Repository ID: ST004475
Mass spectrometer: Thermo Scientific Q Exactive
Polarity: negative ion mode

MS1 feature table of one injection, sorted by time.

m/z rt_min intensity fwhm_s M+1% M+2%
98.956 8.40 3.5e5 7 - -
200.945 8.40 2.4e5 7 - -
178.963 8.40 1.7e5 7 - -
216.909 8.40 1.1e5 4 - -
260.873 8.40 6.5e4 5 - -
238.877 8.40 4.9e4 54 - -
111.009 8.41 7.6e4 7 - -
118.942 8.41 6.7e4 8 - -
194.928 8.41 6.7e4 4 - -
97.960 8.41 6.4e4 5 - -
238.891 8.41 5.6e4 5 - -
133.064 8.41 3.6e4 7 - -
159.887 8.41 3.4e4 21 - -
240.938 8.41 3.3e4 10 - -
282.948 8.42 1.1e5 10 - -
613.140 8.42 4.4e4 6 - -
123.859 8.43 7.5e4 18 - -
151.026 8.43 6.5e4 51 - -
125.855 8.43 6.1e4 18 - -
83.001 8.43 4.4e4 15 - -
140.963 8.44 3.3e5 4 - -
236.879 8.45 6.4e4 43 - -
192.988 8.45 3.5e4 12 - -
78.959 8.46 3.5e5 13 - -
105.955 8.46 1.1e5 41 - -
189.052 8.46 5.0e4 8 - -
141.071 8.47 3.4e5 5 5 -
138.860 8.47 3.4e4 49 - -
149.945 8.48 3.2e5 60 - -
103.957 8.48 2.3e5 56 - -
106.041 8.48 1.2e5 93 - -
179.038 8.49 1.9e5 12 - -
156.998 8.49 5.4e4 3 - -
140.963 8.50 3.4e5 5 - -
565.048 8.51 1.6e5 11 21 -
141.034 8.53 3.6e4 20 - -
123.858 8.56 6.8e4 13 - -
125.855 8.56 5.2e4 18 - -
140.963 8.57 3.3e5 5 - -
92.025 8.57 5.4e4 77 - -
141.071 8.59 3.2e5 11 - -
175.025 8.59 6.1e4 10 - -
271.999 8.59 5.5e4 57 - -
383.052 8.60 2.0e5 6 - -
302.534 8.60 9.8e4 7 - -
383.548 8.60 4.6e4 4 - -
766.108 8.60 4.4e4 7 - -
125.946 8.60 3.8e4 13 - -
140.964 8.61 3.2e5 7 - -
219.563 8.61 8.1e4 5 26 -
83.001 8.61 4.5e4 31 - -
393.542 8.61 3.5e4 8 - -
171.006 8.62 3.5e5 9 - -
174.016 8.63 7.5e4 8 - -
628.056 8.63 6.5e4 7 - -
141.071 8.64 3.2e5 7 - -
123.946 8.64 6.3e4 12 - -
314.946 8.67 3.4e4 57 - -
179.038 8.68 1.8e5 3 - -
141.034 8.68 3.4e4 3 - -
217.072 8.70 5.9e4 9 - -
684.084 8.71 3.8e4 10 - -
540.054 8.73 1.7e5 9 18 -
744.105 8.73 5.1e4 9 - -
179.056 8.73 3.8e4 31 - -
123.858 8.74 4.4e4 6 - -
83.001 8.74 4.1e4 6 - -
125.855 8.74 3.3e4 6 - -
123.946 8.75 4.7e4 18 - -
220.996 8.76 5.0e4 50 - -
256.996 8.76 4.1e4 56 - -
140.963 8.77 3.1e5 7 - -
218.006 8.77 1.5e5 54 - -
236.971 8.77 5.0e4 52 - -
229.012 8.77 3.1e4 10 - -
122.033 8.80 1.8e5 4 - -
161.936 8.81 5.0e4 19 - -
337.001 8.81 3.3e4 14 - -
141.071 8.84 3.2e5 8 - -
323.029 8.86 1.1e5 10 - -
114.934 8.86 7.5e4 22 - -
187.905 8.86 5.4e4 21 - -
182.922 8.86 3.2e4 12 - -
174.992 8.87 2.8e5 56 - -
156.945 8.87 4.3e4 15 - -
219.007 8.87 3.3e4 50 - -
159.939 8.88 1.8e5 21 - -
299.006 8.88 9.0e4 54 - -
613.140 8.88 7.6e4 6 - -
97.931 8.88 3.8e4 21 - -
144.916 8.89 6.2e4 23 - -
118.927 8.90 3.8e4 28 - -
111.009 8.91 1.2e5 7 - -
100.926 8.91 6.8e4 25 - -
140.963 8.92 3.0e5 9 - -
85.029 8.92 2.5e5 64 - -
228.932 8.92 3.2e4 20 - -
83.001 8.93 4.3e4 7 - -
141.071 8.95 2.8e5 6 - -
122.033 8.95 1.8e5 9 - -
587.030 8.95 6.4e4 7 - -
571.068 8.95 6.3e4 5 - -
132.982 8.97 5.2e4 21 - -
165.019 8.99 2.2e5 12 8 -
252.486 8.99 5.1e4 8 - -
83.049 9.00 3.4e4 3 - -
205.072 9.02 1.4e5 10 - -
203.056 9.02 7.4e4 45 - -
141.071 9.03 2.0e5 5 - -
161.046 9.05 2.7e5 11 - -
173.045 9.06 1.3e5 175 - -
98.972 9.07 2.0e5 11 - -
96.976 9.07 1.7e5 22 - -
189.041 9.07 8.1e4 23 - -
280.957 9.07 4.2e4 28 - -
131.035 9.09 2.6e5 10 5 -
297.107 9.09 6.5e4 8 - -
198.954 9.09 5.9e4 33 - -
304.061 9.09 5.2e4 6 - -
257.114 9.09 3.2e4 6 - -
319.089 9.09 3.1e4 6 - -
191.056 9.10 9.5e4 18 - -
410.564 9.10 3.7e4 9 - -
118.023 9.11 3.5e4 13 - -
141.070 9.12 1.8e5 8 - -
123.027 9.12 7.7e4 19 - -
156.997 9.13 4.8e4 20 - -
354.062 9.13 3.1e4 6 - -
177.040 9.14 7.8e4 22 - -
83.001 9.14 4.1e4 10 - -
205.035 9.15 1.1e5 12 - -
175.025 9.16 1.1e5 23 - -
160.893 9.18 5.1e4 16 - -
156.895 9.20 4.1e4 16 - -
141.071 9.21 2.0e5 17 - -
259.022 9.21 1.6e5 8 - -
448.004 9.21 1.0e5 11 - -
169.985 9.21 5.1e4 8 - -
240.871 9.21 4.6e4 12 - -
83.049 9.21 4.3e4 22 - -
235.046 9.21 4.1e4 9 - -
162.893 9.22 6.7e4 13 - -
168.043 9.22 4.0e4 15 - -
356.104 9.22 3.9e4 30 - -
95.980 9.22 3.9e4 64 - -
179.038 9.23 2.2e5 53 - -
238.870 9.23 3.6e4 12 - -
247.057 9.23 3.3e4 6 - -
159.894 9.25 4.4e4 15 - -
76.970 9.26 3.6e4 145 - -
140.963 9.28 2.0e5 6 - -
164.021 9.28 5.0e4 13 - -
118.927 9.28 5.0e4 5 - -
505.979 9.29 1.6e5 6 11 -
252.988 9.29 4.4e4 7 - -
161.936 9.32 7.8e4 8 - -
166.984 9.32 4.3e4 80 - -
159.939 9.34 3.4e5 8 - -
156.945 9.34 6.8e4 8 - -
142.925 9.34 6.2e4 7 - -
260.976 9.34 5.8e4 6 - -
282.958 9.34 4.0e4 4 - -
157.006 9.34 3.6e4 29 - -
322.045 9.34 3.6e4 7 - -
136.892 9.35 2.0e5 8 - -
173.009 9.35 1.9e5 6 - -
97.000 9.35 1.7e5 2 - -
289.010 9.35 1.7e5 7 19 -
161.914 9.35 1.3e5 5 - -
338.067 9.35 1.0e5 5 - -
171.911 9.35 8.9e4 8 - -
135.895 9.35 6.3e4 10 - -
298.932 9.35 5.4e4 7 - -
192.911 9.35 5.0e4 6 - -
141.071 9.36 1.8e5 4 - -
217.016 9.36 1.5e5 5 - -
337.041 9.36 1.4e5 3 - -
293.997 9.36 1.3e5 3 - -
195.906 9.36 1.3e5 7 - -
118.927 9.36 1.1e5 7 - -
236.953 9.36 9.7e4 7 - -
336.044 9.36 4.5e4 2 - -
132.924 9.36 3.8e4 9 - -
206.968 9.36 3.4e4 8 - -
209.030 9.36 3.3e4 11 - -
114.934 9.37 1.7e5 10 - -
115.921 9.37 1.7e5 7 - -
216.854 9.37 1.6e5 4 - -
336.888 9.37 7.8e4 7 - -
152.986 9.37 5.7e4 7 - -
163.025 9.37 4.6e4 5 - -
217.854 9.37 4.3e4 2 - -
161.009 9.37 3.9e4 12 - -
198.017 9.37 3.6e4 12 - -
216.020 9.37 3.2e4 4 - -
274.872 9.38 9.5e4 3 - -
580.030 9.38 9.2e4 8 29 -
156.999 9.38 7.1e4 53 - -
434.864 9.38 5.1e4 9 - -
83.001 9.38 3.9e4 10 - -
100.934 9.38 3.4e4 6 - -
196.976 9.39 3.0e5 8 - -
187.996 9.39 1.8e5 10 - -
140.963 9.39 1.7e5 9 - -
410.563 9.39 1.5e5 4 26 -
174.988 9.39 7.7e4 13 - -
523.999 9.39 5.9e4 8 - -
290.945 9.39 5.5e4 5 - -
269.910 9.39 5.4e4 5 - -
496.109 9.39 4.4e4 5 - -
294.826 9.39 3.9e4 4 - -
116.888 9.39 3.9e4 11 - -
296.820 9.40 3.4e5 4 21 -
267.900 9.40 5.4e4 4 - -
264.942 9.40 5.3e4 4 - -
226.830 9.40 4.7e4 7 - -
282.953 9.41 7.4e4 5 - -
287.921 9.41 6.1e4 5 - -
174.934 9.41 5.7e4 12 - -
176.926 9.42 1.3e5 6 - -
210.992 9.42 6.7e4 6 - -
262.032 9.42 3.2e4 6 - -
78.981 9.43 3.3e5 4 - -
282.962 9.43 1.6e5 9 - -
219.012 9.43 1.0e5 13 - -
186.965 9.43 7.1e4 15 - -
265.042 9.43 5.8e4 10 - -
118.927 9.43 5.3e4 4 - -
232.902 9.43 4.6e4 21 - -
362.051 9.43 4.3e4 8 - -
176.890 9.43 4.3e4 8 - -
198.893 9.44 2.5e5 10 - -
195.033 9.44 9.3e4 5 - -
294.872 9.44 8.1e4 9 - -
177.011 9.44 4.8e4 5 - -
500.972 9.44 4.8e4 7 - -
380.939 9.44 4.7e4 9 - -
458.853 9.44 4.2e4 9 - -
180.900 9.44 4.0e4 7 - -
236.948 9.44 3.6e4 2 - -
285.973 9.44 3.6e4 7 - -
432.856 9.44 3.1e4 4 - -
510.859 9.45 1.3e5 21 - -
179.884 9.45 7.7e4 10 - -
392.905 9.45 3.4e4 4 - -
194.859 9.46 1.5e5 4 - -
176.861 9.46 8.1e4 5 - -
198.983 9.46 6.2e4 19 - -
742.883 9.46 3.3e4 11 - -
292.763 9.46 3.2e4 10 - -
138.980 9.46 7.6e4 15 - -
300.909 9.47 4.0e4 14 - -
278.950 9.47 3.9e4 10 - -
290.948 9.47 3.4e4 5 - -
112.999 9.47 3.1e4 10 - -
294.928 9.48 1.2e5 11 - -
295.986 9.48 8.6e4 13 - -
610.800 9.48 7.0e4 11 - -
220.943 9.48 4.5e4 12 - -
684.831 9.48 4.4e4 8 - -
280.910 9.48 3.9e4 19 - -
132.946 9.48 3.7e4 20 - -
198.918 9.49 3.4e5 20 - -
296.982 9.49 2.8e5 24 - -
488.877 9.49 2.6e5 13 - -
334.880 9.49 1.2e5 30 - -
512.822 9.49 1.0e5 13 - -
425.081 9.49 9.0e4 11 - -
608.836 9.49 8.5e4 16 - -
202.932 9.49 8.3e4 15 - -
414.846 9.49 7.7e4 11 - -
196.984 9.49 5.3e4 8 - -
116.983 9.49 5.0e4 16 - -
378.886 9.49 3.3e4 4 - -
397.890 9.49 3.1e4 9 - -
398.886 9.50 1.2e5 14 - -
409.146 9.50 3.6e4 33 - -
87.009 9.51 2.7e5 11 - -
140.977 9.52 2.0e5 19 - -
178.940 9.52 1.2e5 13 - -
80.963 9.53 3.3e5 20 - -
97.974 9.53 1.6e5 21 - -
140.964 9.53 1.5e5 8 - -
586.854 9.53 1.1e5 10 - -
176.861 9.53 8.1e4 8 - -
644.907 9.53 5.3e4 18 - -
496.863 9.54 9.2e4 13 - -
706.812 9.54 4.5e4 11 - -
122.966 9.54 3.4e4 16 - -
423.161 9.54 3.0e4 23 - -
98.956 9.56 1.7e5 22 - -
289.115 9.56 5.5e4 11 - -
139.980 9.56 4.3e4 21 - -
79.963 9.56 4.3e4 18 - -
98.964 9.56 3.7e4 20 - -
330.879 9.57 3.3e4 9 - -
194.858 9.59 1.1e5 8 - -
105.038 9.59 4.0e4 36 - -
179.976 9.59 3.9e4 27 - -
105.955 9.60 3.3e4 5 - -
196.807 9.60 3.1e4 10 - -
141.071 9.61 1.6e5 6 - -
175.946 9.61 4.1e4 31 - -
97.959 9.61 3.7e4 13 - -
181.135 9.62 3.4e4 187 - -
211.001 9.62 3.3e4 15 - -
140.963 9.63 1.4e5 8 - -
136.863 9.63 3.0e4 3 - -
99.006 9.64 9.0e4 11 - -
165.041 9.64 3.4e4 6 - -
78.981 9.65 3.5e5 2 - -
141.070 9.65 1.7e5 4 - -
194.928 9.65 5.2e4 15 - -
105.955 9.66 3.4e4 5 - -
78.937 9.67 2.3e5 4 - -
113.025 9.67 1.4e5 9 - -
175.025 9.67 8.0e4 7 - -
300.001 9.67 3.6e4 4 - -
403.998 9.67 3.5e4 6 - -
196.885 9.67 3.3e4 10 - -
630.818 9.67 3.2e4 19 - -
259.022 9.69 2.4e5 8 11 -
532.841 9.69 5.4e4 30 - -
323.029 9.69 4.3e4 7 - -
585.047 9.69 4.1e4 5 - -
356.999 9.69 3.1e4 9 - -
265.042 9.70 2.0e5 8 - -
262.032 9.70 7.5e4 7 - -
83.001 9.70 4.1e4 13 - -
165.041 9.70 3.3e4 10 - -
140.964 9.71 1.6e5 5 - -
140.963 9.74 1.6e5 2 - -
263.976 9.74 3.3e4 5 - -
252.491 9.75 3.0e5 10 - -
293.486 9.75 8.8e4 10 - -
506.350 9.75 4.4e4 3 - -
505.622 9.75 4.3e4 11 - -
264.474 9.76 3.5e4 5 - -
301.475 9.76 3.4e4 10 - -
603.965 9.77 3.2e5 10 11 -
140.964 9.77 1.7e5 5 - -
254.959 9.77 1.1e5 24 - -
505.628 9.77 4.7e4 9 - -
312.172 9.77 4.1e4 56 - -
723.924 9.77 3.9e4 10 - -
312.464 9.78 7.8e4 9 - -
252.992 9.78 4.0e4 11 - -
236.903 9.79 7.2e4 45 - -
587.979 9.79 5.1e4 10 - -
217.016 9.79 5.0e4 40 - -
506.355 9.79 4.5e4 10 - -
138.971 9.79 4.4e4 59 - -
527.970 9.80 2.2e5 10 13 -
263.475 9.80 1.5e5 10 - -
625.947 9.80 9.6e4 10 - -
701.942 9.80 7.5e4 7 - -
370.979 9.81 7.1e4 8 - -
98.974 9.83 3.5e5 20 - -
156.999 9.83 6.9e4 2 - -
95.976 9.83 3.9e4 49 - -
273.002 9.84 3.1e5 8 8 -
402.011 9.84 9.1e4 10 - -
141.072 9.86 1.0e5 5 - -
99.009 9.86 4.4e4 363 - -
156.999 9.88 6.9e4 4 - -
140.963 9.89 1.7e5 7 - -
164.021 9.89 6.9e4 30 - -
97.001 9.92 3.4e5 3 - -
165.040 9.92 3.6e4 5 - -
254.913 9.93 2.3e5 56 - -
140.964 9.93 1.7e5 4 - -
105.955 9.93 3.8e4 7 - -
78.937 9.94 1.5e5 10 - -
135.051 9.95 3.2e4 28 - -
96.939 9.99 3.1e5 2 - -
83.001 10.00 4.0e4 18 - -
136.965 10.01 3.1e4 25 - -
96.939 10.02 3.4e5 4 - -
294.993 10.02 1.6e5 26 - -
105.955 10.02 4.2e4 17 - -
293.997 10.02 3.6e4 25 - -
140.963 10.03 1.6e5 6 - -
475.989 10.06 5.9e4 20 - -
337.040 10.06 4.8e4 27 - -
97.000 10.07 3.4e5 10 - -
333.029 10.07 6.3e4 10 - -
190.936 10.08 5.0e4 18 - -
442.017 10.09 8.1e4 13 - -
136.863 10.09 3.0e4 5 - -
362.039 10.10 5.0e4 28 - -
96.939 10.11 3.2e5 15 - -
241.958 10.11 4.1e4 15 - -
497.971 10.11 3.8e4 25 - -
122.985 10.12 1.6e5 27 - -
165.041 10.13 3.8e4 335 - -
378.013 10.14 9.8e4 23 - -
259.022 10.14 5.9e4 11 - -
324.083 10.14 5.2e4 32 - -
195.906 10.14 3.9e4 30 - -
399.995 10.15 5.0e4 28 - -
